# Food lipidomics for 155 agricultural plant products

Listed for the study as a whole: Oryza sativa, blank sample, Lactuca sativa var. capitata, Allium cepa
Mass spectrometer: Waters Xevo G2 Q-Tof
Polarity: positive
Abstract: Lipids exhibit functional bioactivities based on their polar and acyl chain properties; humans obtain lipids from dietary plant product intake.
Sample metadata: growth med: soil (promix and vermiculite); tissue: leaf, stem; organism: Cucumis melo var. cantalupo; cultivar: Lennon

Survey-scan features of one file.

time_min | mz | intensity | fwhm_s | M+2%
9.89 | 170.128 | 1.1e3 | 2 | -
9.89 | 907.527 | 5.2e2 | 8 | -
9.89 | 1500.413 | 4.0e2 | 1 | -
9.89 | 689.481 | 3.6e2 | 1 | -
9.90 | 671.460 | 3.7e2 | 2 | -
9.90 | 219.172 | 3.7e2 | 3 | -
9.90 | 151.123 | 9.6e2 | 1 | -
9.90 | 892.527 | 5.1e2 | 6 | -
9.90 | 156.139 | 4.9e2 | 2 | -
9.90 | 693.435 | 4.1e2 | 3 | -
9.90 | 983.885 | 3.4e2 | 2 | -
9.91 | 129.099 | 4.8e2 | 1 | -
9.91 | 710.480 | 4.6e2 | 6 | -
9.91 | 279.153 | 3.8e2 | 1 | -
9.91 | 893.535 | 1.0e3 | 3 | -
9.91 | 139.126 | 4.0e2 | 4 | -
9.91 | 714.492 | 5.8e2 | 2 | -
9.92 | 1499.402 | 4.4e2 | 2 | -
9.92 | 872.552 | 3.9e2 | 2 | -
9.92 | 847.815 | 7.8e2 | 2 | -
9.92 | 158.153 | 4.3e2 | 5 | -
9.92 | 429.377 | 4.3e2 | 2 | -
9.92 | 901.833 | 3.6e2 | 2 | -
9.93 | 1501.408 | 5.4e2 | 2 | -
9.93 | 894.543 | 4.9e2 | 2 | -
9.93 | 940.861 | 7.0e2 | 3 | -
9.94 | 846.808 | 1.4e3 | 3 | -
9.94 | 409.376 | 6.3e2 | 3 | -
9.94 | 1500.443 | 4.0e2 | 2 | -
9.94 | 907.514 | 3.8e2 | 3 | -
9.94 | 892.539 | 3.8e2 | 3 | -
9.94 | 1062.895 | 3.8e2 | 2 | -
9.94 | 695.461 | 3.7e2 | 5 | -
9.94 | 1021.864 | 1.1e3 | 2 | -
9.94 | 691.512 | 6.0e2 | 2 | -
9.94 | 251.186 | 3.4e2 | 6 | -
9.94 | 1498.404 | 3.4e2 | 2 | -
9.95 | 939.865 | 6.4e2 | 3 | -
9.95 | 756.550 | 5.4e2 | 5 | 81
9.95 | 537.425 | 5.0e2 | 1 | -
9.95 | 958.896 | 4.0e2 | 1 | -
9.95 | 207.154 | 3.3e2 | 2 | -
9.95 | 926.868 | 3.2e2 | 4 | -
9.95 | 933.872 | 1.3e3 | 5 | -
9.95 | 893.561 | 7.1e2 | 2 | -
9.95 | 756.724 | 6.6e2 | 2 | -
9.95 | 710.478 | 6.4e2 | 2 | -
9.95 | 847.782 | 5.5e2 | 2 | -
9.95 | 848.811 | 4.7e2 | 2 | -
9.95 | 693.442 | 4.0e2 | 2 | -
9.95 | 199.170 | 4.0e2 | 5 | -
9.95 | 779.541 | 3.3e2 | 3 | -
9.95 | 846.798 | 1.4e3 | 2 | -
9.95 | 155.116 | 5.5e2 | 2 | -
9.95 | 934.856 | 5.4e2 | 3 | -
9.96 | 147.932 | 1.1e3 | 26 | -
9.96 | 987.703 | 6.8e2 | 2 | 92
9.96 | 932.868 | 1.5e3 | 2 | -
9.96 | 690.495 | 9.4e2 | 3 | -
9.96 | 900.818 | 7.9e2 | 3 | -
9.96 | 1008.886 | 7.7e2 | 2 | -
9.96 | 901.856 | 7.2e2 | 2 | -
9.96 | 125.107 | 6.3e2 | 5 | -
9.96 | 156.139 | 3.6e2 | 2 | -
9.97 | 690.506 | 1.1e3 | 11 | -
9.97 | 1439.439 | 4.6e2 | 1 | -
9.97 | 167.032 | 3.9e2 | 3 | -
9.97 | 990.710 | 4.7e2 | 2 | -
9.97 | 989.719 | 4.3e2 | 3 | -
9.98 | 756.560 | 7.7e2 | 5 | -
9.98 | 693.452 | 3.6e2 | 2 | -
9.98 | 940.868 | 1.1e3 | 3 | -
9.98 | 871.572 | 9.4e2 | 9 | -
9.99 | 847.810 | 6.0e2 | 2 | -
9.99 | 757.531 | 4.6e2 | 2 | -
9.99 | 947.674 | 4.4e2 | 4 | -
9.99 | 695.453 | 4.0e2 | 3 | -
9.99 | 1441.423 | 5.4e2 | 1 | -
9.99 | 866.843 | 5.0e2 | 3 | -
9.99 | 689.487 | 4.7e2 | 5 | -
9.99 | 279.162 | 4.4e2 | 5 | -
9.99 | 780.552 | 4.1e2 | 6 | -
9.99 | 893.540 | 1.0e3 | 10 | -
9.99 | 712.487 | 8.2e2 | 9 | -
9.99 | 158.157 | 3.6e2 | 2 | -
10.00 | 536.435 | 8.6e2 | 7 | -
10.00 | 949.682 | 4.4e2 | 2 | -
10.00 | 895.828 | 4.4e2 | 1 | -
10.00 | 892.524 | 3.6e2 | 2 | -
10.00 | 171.149 | 7.9e2 | 4 | -
10.00 | 932.848 | 7.7e2 | 2 | -
10.00 | 894.855 | 5.8e2 | 4 | -
10.00 | 958.894 | 5.3e2 | 2 | -
10.00 | 810.785 | 3.9e2 | 3 | -
10.01 | 754.745 | 6.1e2 | 4 | -
10.01 | 1008.886 | 5.3e2 | 3 | -
10.01 | 155.122 | 4.2e2 | 3 | -
10.01 | 769.745 | 7.5e2 | 4 | -
10.01 | 932.880 | 5.9e2 | 2 | -
10.01 | 129.103 | 4.8e2 | 10 | -
10.01 | 756.543 | 4.0e2 | 2 | -
10.01 | 219.178 | 3.3e2 | 3 | -
10.02 | 712.501 | 6.0e2 | 2 | -
10.02 | 184.151 | 3.3e2 | 2 | -
10.02 | 768.723 | 1.4e3 | 3 | -
10.02 | 139.123 | 7.2e2 | 7 | -
10.02 | 958.878 | 5.0e2 | 3 | -
10.02 | 1022.878 | 4.2e2 | 2 | -
10.02 | 892.538 | 3.8e2 | 7 | -
10.03 | 689.502 | 6.1e2 | 5 | -
10.03 | 427.376 | 4.5e2 | 3 | -
10.03 | 858.759 | 4.2e2 | 3 | -
10.03 | 778.534 | 3.2e2 | 2 | -
10.03 | 392.284 | 6.8e2 | 2 | -
10.03 | 427.382 | 5.8e2 | 3 | -
10.03 | 710.454 | 3.3e2 | 3 | -
10.03 | 859.817 | 9.5e2 | 3 | -
10.03 | 170.155 | 6.8e2 | 1 | -
10.03 | 768.757 | 6.4e2 | 2 | -
10.03 | 756.556 | 6.2e2 | 2 | -
10.03 | 866.868 | 5.1e2 | 3 | -
10.03 | 171.152 | 4.8e2 | 3 | -
10.04 | 409.382 | 1.4e3 | 4 | -
10.04 | 183.149 | 1.0e3 | 3 | -
10.04 | 142.121 | 4.2e2 | 3 | -
10.04 | 125.109 | 4.0e2 | 2 | -
10.04 | 895.548 | 3.8e2 | 2 | -
10.04 | 156.139 | 3.8e2 | 6 | -
10.04 | 537.446 | 5.6e2 | 2 | -
10.05 | 147.932 | 1.1e3 | 6 | -
10.05 | 190.959 | 8.1e2 | 5 | -
10.05 | 710.480 | 7.1e2 | 4 | -
10.05 | 695.479 | 3.6e2 | 2 | -
10.05 | 188.959 | 1.1e3 | 17 | -
10.05 | 137.106 | 4.0e2 | 3 | -
10.05 | 546.509 | 3.7e2 | 4 | -
10.06 | 125.106 | 8.3e2 | 2 | -
10.06 | 714.506 | 7.8e2 | 3 | -
10.06 | 151.124 | 6.0e2 | 12 | -
10.06 | 392.290 | 5.7e2 | 2 | -
10.06 | 920.865 | 4.5e2 | 2 | -
10.06 | 996.916 | 4.1e2 | 2 | -
10.06 | 155.115 | 5.8e2 | 5 | -
10.07 | 545.509 | 1.1e3 | 4 | -
10.07 | 996.891 | 4.5e2 | 3 | -
10.07 | 866.809 | 3.8e2 | 1 | -
10.07 | 888.849 | 3.8e2 | 4 | -
10.07 | 158.156 | 3.7e2 | 7 | -
10.07 | 958.872 | 7.0e2 | 2 | -
10.07 | 167.034 | 4.1e2 | 3 | -
10.07 | 279.157 | 4.0e2 | 3 | -
10.08 | 714.525 | 3.2e2 | 2 | -
10.08 | 573.488 | 5.7e2 | 2 | -
10.08 | 756.523 | 4.5e2 | 2 | -
10.08 | 959.844 | 3.8e2 | 2 | -
10.09 | 151.121 | 5.9e2 | 6 | -
10.09 | 756.546 | 5.2e2 | 4 | -
10.09 | 872.573 | 8.6e2 | 9 | -
10.09 | 142.124 | 5.5e2 | 10 | -
10.09 | 1428.982 | 4.5e2 | 2 | -
10.10 | 427.381 | 6.1e2 | 2 | -
10.10 | 155.120 | 6.0e2 | 2 | -
10.10 | 207.164 | 4.6e2 | 2 | -
10.10 | 710.470 | 4.6e2 | 2 | -
10.10 | 958.864 | 1.0e3 | 2 | -
10.10 | 690.517 | 7.4e2 | 2 | -
10.10 | 199.173 | 4.8e2 | 2 | -
10.10 | 170.154 | 4.5e2 | 3 | -
10.10 | 888.821 | 4.2e2 | 2 | -
10.10 | 410.389 | 3.4e2 | 2 | -
10.11 | 183.149 | 8.2e2 | 6 | -
10.11 | 537.436 | 6.3e2 | 5 | -
10.11 | 112.098 | 4.0e2 | 2 | -
10.11 | 910.831 | 7.0e2 | 2 | -
10.11 | 893.568 | 4.9e2 | 1 | -
10.11 | 671.466 | 3.7e2 | 4 | -
10.11 | 188.958 | 9.6e2 | 5 | -
10.12 | 958.883 | 1.4e3 | 4 | -
10.12 | 207.150 | 5.2e2 | 2 | -
10.12 | 952.880 | 3.7e2 | 2 | -
10.13 | 125.105 | 6.2e2 | 1 | -
10.13 | 207.154 | 3.7e2 | 4 | -
10.13 | 911.831 | 4.6e2 | 5 | -
10.13 | 537.446 | 3.4e2 | 2 | -
10.14 | 986.906 | 5.0e2 | 2 | -
10.14 | 959.890 | 7.5e2 | 2 | -
10.15 | 536.426 | 8.4e2 | 3 | -
10.15 | 125.109 | 7.4e2 | 6 | -
10.15 | 910.847 | 6.4e2 | 4 | -
10.15 | 130.159 | 3.9e2 | 3 | -
10.15 | 155.120 | 6.2e2 | 3 | -
10.15 | 695.455 | 3.3e2 | 2 | -
10.15 | 1035.933 | 3.6e2 | 2 | -
10.16 | 894.540 | 6.5e2 | 4 | -
10.16 | 199.172 | 5.1e2 | 3 | -
10.16 | 1049.906 | 3.5e2 | 2 | -
10.16 | 758.575 | 3.2e2 | 5 | -
10.16 | 536.441 | 7.1e2 | 3 | -
10.16 | 228.196 | 5.3e2 | 2 | -
10.16 | 1428.959 | 4.0e2 | 2 | -
10.17 | 414.432 | 7.2e2 | 6 | -
10.18 | 893.541 | 8.7e2 | 6 | -
10.18 | 984.899 | 9.9e2 | 1 | -
10.18 | 129.099 | 3.4e2 | 3 | -
10.19 | 688.492 | 9.2e2 | 5 | -
10.19 | 985.924 | 4.9e2 | 3 | -
10.19 | 938.839 | 3.3e2 | 2 | -
10.19 | 714.475 | 4.5e2 | 1 | -
10.19 | 894.551 | 4.4e2 | 3 | -
10.19 | 537.436 | 3.7e2 | 6 | -
10.19 | 872.589 | 6.5e2 | 7 | -
10.19 | 946.865 | 4.8e2 | 3 | -
10.19 | 757.556 | 3.3e2 | 2 | -
10.20 | 908.870 | 9.2e2 | 1 | -
10.20 | 149.026 | 9.2e2 | 2 | -
10.20 | 884.843 | 8.1e2 | 5 | -
10.20 | 165.139 | 6.2e2 | 2 | -
10.20 | 450.357 | 5.1e2 | 4 | -
10.20 | 926.874 | 4.1e2 | 4 | -
10.20 | 1089.920 | 8.5e2 | 2 | -
10.21 | 885.833 | 5.5e2 | 4 | -
10.21 | 167.034 | 5.0e2 | 6 | -
10.21 | 171.151 | 4.9e2 | 5 | -
10.21 | 693.728 | 4.3e2 | 3 | -
10.21 | 692.742 | 3.9e2 | 3 | -
10.21 | 156.139 | 3.7e2 | 5 | -
10.21 | 125.107 | 6.3e2 | 4 | -
10.21 | 692.731 | 5.0e2 | 2 | -
10.21 | 155.118 | 4.3e2 | 2 | -
10.22 | 693.433 | 3.7e2 | 4 | -
10.22 | 1065.755 | 3.3e2 | 2 | -
10.22 | 714.505 | 4.7e2 | 4 | -
10.22 | 893.520 | 4.1e2 | 2 | -
10.22 | 695.457 | 3.5e2 | 6 | -
10.23 | 1019.930 | 1.2e3 | 5 | -
10.23 | 410.386 | 6.4e2 | 2 | -
10.23 | 111.096 | 5.3e2 | 3 | -
10.23 | 1091.956 | 4.5e2 | 3 | -
10.23 | 1005.916 | 4.3e2 | 3 | -
10.23 | 910.880 | 3.9e2 | 3 | -
10.24 | 909.864 | 1.1e3 | 3 | -
10.24 | 908.873 | 1.1e3 | 3 | -
10.24 | 871.583 | 1.1e3 | 8 | -
10.24 | 155.114 | 6.9e2 | 3 | -
10.24 | 688.498 | 6.0e2 | 2 | -
10.24 | 756.542 | 4.5e2 | 5 | -
10.25 | 1018.926 | 1.7e3 | 4 | -
10.25 | 979.880 | 4.1e2 | 3 | -
10.25 | 112.113 | 4.1e2 | 3 | -
10.25 | 1017.910 | 1.2e3 | 5 | -
10.25 | 1067.775 | 6.0e2 | 3 | -
10.25 | 850.841 | 5.2e2 | 5 | -
10.25 | 758.568 | 4.6e2 | 7 | -
10.25 | 1066.767 | 3.7e2 | 4 | -
10.26 | 690.502 | 6.8e2 | 9 | -
10.26 | 1004.898 | 3.7e2 | 3 | -
10.26 | 990.888 | 3.6e2 | 3 | -
10.27 | 536.436 | 8.6e2 | 3 | -
10.27 | 155.121 | 6.7e2 | 2 | -
10.27 | 188.950 | 4.8e2 | 4 | -
10.27 | 156.138 | 4.0e2 | 5 | -
10.27 | 716.720 | 3.7e2 | 2 | -
10.27 | 251.187 | 3.5e2 | 3 | -
10.28 | 114.091 | 8.5e2 | 5 | -
10.28 | 747.608 | 5.0e2 | 2 | -
10.28 | 1575.445 | 3.9e2 | 3 | -
10.28 | 149.933 | 9.1e2 | 5 | -
10.28 | 279.159 | 5.0e2 | 3 | -
10.28 | 780.564 | 8.9e2 | 1 | -
10.28 | 1090.938 | 5.4e2 | 2 | 63
10.29 | 935.882 | 4.6e2 | 2 | -
10.29 | 125.107 | 6.6e2 | 10 | -
10.29 | 1004.915 | 6.3e2 | 7 | -
10.29 | 695.470 | 4.5e2 | 1 | -
10.29 | 1573.459 | 4.0e2 | 4 | -
10.30 | 1049.931 | 9.8e2 | 2 | -
10.30 | 183.146 | 7.5e2 | 3 | -
10.30 | 427.381 | 6.5e2 | 3 | -
10.30 | 1010.900 | 5.7e2 | 2 | -
10.30 | 1065.763 | 4.9e2 | 3 | -
10.30 | 872.570 | 8.5e2 | 2 | -
10.30 | 1574.434 | 5.6e2 | 3 | -
10.31 | 147.932 | 1.1e3 | 15 | -
10.31 | 171.151 | 5.9e2 | 4 | -
10.31 | 690.501 | 5.1e2 | 2 | -
10.31 | 1067.762 | 4.5e2 | 4 | -
10.31 | 1575.412 | 4.4e2 | 5 | -
10.31 | 170.130 | 1.5e3 | 23 | -
10.31 | 851.843 | 3.4e2 | 3 | -
10.32 | 139.123 | 4.7e2 | 6 | -
10.32 | 908.857 | 3.2e2 | 4 | -
10.32 | 1051.906 | 3.5e2 | 3 | -
10.32 | 206.151 | 3.3e2 | 1 | -
10.32 | 1011.913 | 3.5e2 | 4 | -
10.32 | 450.356 | 3.4e2 | 4 | -
10.33 | 536.436 | 9.1e2 | 12 | -
10.33 | 934.875 | 4.5e2 | 3 | -
10.33 | 207.154 | 4.4e2 | 2 | -
10.33 | 887.869 | 4.1e2 | 2 | -
10.33 | 689.498 | 4.9e2 | 4 | -
10.33 | 688.465 | 4.3e2 | 1 | -
10.33 | 1573.425 | 3.9e2 | 2 | -
10.33 | 691.511 | 3.4e2 | 3 | -
10.34 | 1010.916 | 9.3e2 | 3 | -
10.34 | 1017.933 | 5.6e2 | 2 | -
10.34 | 183.150 | 9.7e2 | 2 | -
10.34 | 170.155 | 3.8e2 | 2 | -
10.35 | 207.165 | 4.5e2 | 1 | -
10.35 | 129.064 | 3.7e2 | 2 | -
10.36 | 712.489 | 6.5e2 | 5 | -
10.36 | 873.577 | 3.3e2 | 2 | -
10.36 | 111.092 | 9.9e2 | 15 | -
10.36 | 690.508 | 6.9e2 | 4 | -
10.36 | 850.807 | 3.6e2 | 2 | -
10.36 | 167.035 | 5.5e2 | 3 | -
10.37 | 171.147 | 7.0e2 | 3 | -
10.37 | 537.434 | 3.7e2 | 3 | -
10.38 | 190.957 | 1.2e3 | 8 | -
10.38 | 301.214 | 5.4e2 | 4 | -
10.38 | 183.150 | 7.0e2 | 2 | -
10.38 | 780.554 | 3.8e2 | 3 | -
10.39 | 158.155 | 4.9e2 | 3 | -
10.39 | 199.166 | 3.8e2 | 5 | -
10.39 | 450.362 | 3.7e2 | 4 | -
10.39 | 199.171 | 3.6e2 | 8 | -
10.40 | 688.487 | 1.0e3 | 10 | -
10.40 | 151.123 | 7.0e2 | 2 | -
10.40 | 872.576 | 6.6e2 | 8 | -
10.40 | 893.557 | 6.4e2 | 3 | -
10.40 | 139.121 | 6.2e2 | 2 | -
10.41 | 410.380 | 5.3e2 | 3 | -
10.41 | 207.161 | 4.0e2 | 2 | -
10.41 | 392.277 | 3.9e2 | 1 | -
10.41 | 1055.793 | 8.7e2 | 1 | -
10.41 | 710.467 | 5.8e2 | 3 | -
10.41 | 756.555 | 3.4e2 | 5 | -
10.41 | 338.335 | 3.4e2 | 3 | -
10.42 | 871.585 | 8.1e2 | 5 | -
10.42 | 142.122 | 5.0e2 | 10 | -
10.42 | 907.528 | 3.5e2 | 2 | -
10.42 | 121.121 | 3.4e2 | 2 | -
10.43 | 922.875 | 5.7e2 | 6 | -
10.43 | 780.545 | 4.1e2 | 2 | -
10.43 | 851.841 | 3.9e2 | 3 | -
10.43 | 1002.929 | 4.8e2 | 3 | -
10.43 | 170.138 | 4.0e2 | 2 | -
10.43 | 871.573 | 1.1e3 | 5 | -
10.43 | 960.893 | 1.1e3 | 5 | -
10.43 | 279.160 | 7.4e2 | 6 | -
10.43 | 301.219 | 5.9e2 | 3 | -
10.43 | 690.513 | 5.9e2 | 6 | -
10.44 | 170.154 | 5.6e2 | 3 | -
10.44 | 170.132 | 1.1e3 | 3 | -
10.44 | 967.890 | 5.8e2 | 4 | -
10.44 | 1003.937 | 3.6e2 | 2 | -
10.45 | 392.285 | 5.9e2 | 5 | -
10.45 | 129.099 | 5.1e2 | 1 | -
10.45 | 892.827 | 4.4e2 | 2 | -
10.45 | 171.147 | 5.3e2 | 2 | -
10.46 | 1055.297 | 3.7e2 | 2 | -
10.46 | 693.440 | 3.6e2 | 3 | -
10.46 | 713.493 | 3.3e2 | 6 | -
10.46 | 968.911 | 1.0e3 | 5 | -
10.46 | 689.493 | 5.4e2 | 6 | -
10.46 | 695.447 | 3.2e2 | 2 | -
10.47 | 887.831 | 7.7e2 | 2 | -
10.47 | 894.542 | 6.7e2 | 3 | -
10.47 | 851.823 | 5.0e2 | 4 | -
10.47 | 961.890 | 4.8e2 | 2 | -
10.47 | 451.361 | 4.7e2 | 2 | -
10.47 | 129.103 | 4.5e2 | 5 | -
10.47 | 156.138 | 6.0e2 | 2 | -
10.47 | 986.898 | 4.1e2 | 1 | -
10.47 | 851.861 | 3.8e2 | 2 | -
10.47 | 1002.933 | 3.7e2 | 2 | -
10.47 | 714.497 | 3.3e2 | 4 | -
10.47 | 894.896 | 3.8e2 | 4 | -
10.48 | 710.491 | 4.5e2 | 2 | -
10.49 | 850.770 | 7.2e2 | 2 | -
10.49 | 1017.737 | 5.1e2 | 3 | -
10.49 | 894.876 | 3.8e2 | 5 | -
10.49 | 410.379 | 3.4e2 | 2 | -
10.49 | 139.122 | 1.0e3 | 1 | -
10.49 | 207.159 | 3.9e2 | 3 | -
10.50 | 114.088 | 3.7e2 | 2 | -
10.50 | 712.499 | 4.5e2 | 4 | -
10.51 | 912.858 | 7.0e2 | 3 | -
10.51 | 151.123 | 6.7e2 | 4 | -
10.51 | 912.876 | 5.6e2 | 3 | -
10.51 | 1055.796 | 4.1e2 | 6 | -
10.52 | 114.093 | 5.5e2 | 3 | -
10.52 | 137.106 | 4.7e2 | 2 | -
10.52 | 759.578 | 3.4e2 | 1 | -
10.52 | 129.096 | 5.6e2 | 2 | -
10.52 | 714.514 | 3.8e2 | 2 | -
10.52 | 427.384 | 3.8e2 | 3 | -
10.52 | 537.444 | 3.4e2 | 2 | -
10.53 | 987.882 | 4.3e2 | 2 | -
10.53 | 912.846 | 5.0e2 | 2 | -
10.53 | 914.899 | 4.9e2 | 2 | -
